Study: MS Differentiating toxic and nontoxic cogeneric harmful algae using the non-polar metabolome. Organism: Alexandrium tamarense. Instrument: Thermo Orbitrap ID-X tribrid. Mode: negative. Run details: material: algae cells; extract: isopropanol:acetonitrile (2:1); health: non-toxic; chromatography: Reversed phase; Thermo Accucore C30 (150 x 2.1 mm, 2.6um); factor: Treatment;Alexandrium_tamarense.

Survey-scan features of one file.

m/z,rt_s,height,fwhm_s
926.601,135,5.0e5,4
724.464,135,4.9e5,4
957.431,135,4.6e5,4
833.425,135,3.4e5,5
753.362,135,2.5e5,3
299.099,135,2.4e5,20
1075.511,135,1.7e5,8
398.291,135,1.6e5,5
718.438,135,1.3e5,5
277.218,135,1.1e5,3
815.417,135,1.1e5,4
970.508,135,9.3e4,9
911.442,136,4.1e5,4
797.449,136,3.4e5,6
939.421,136,2.9e5,3
974.586,136,2.8e5,3
782.470,136,2.4e5,3
893.431,136,2.3e5,3
907.510,136,2.1e5,9
800.532,136,2.0e5,3
482.350,136,1.9e5,4
782.506,136,1.4e5,4
910.591,136,1.3e5,9
942.536,136,1.3e5,8
441.301,136,1.2e5,6
719.439,136,1.0e5,3
725.415,136,9.5e4,2
1765.952,136,8.8e4,5
835.441,136,3.6e5,9
720.490,136,3.4e5,3
926.531,136,2.9e5,8
1033.538,136,2.2e5,19
723.417,136,2.0e5,3
1028.490,136,1.6e5,7
684.388,136,1.5e5,3
478.391,136,1.4e5,3
976.564,136,1.3e5,9
930.559,136,1.1e5,3
901.478,136,1.0e5,5
759.542,136,9.7e4,3
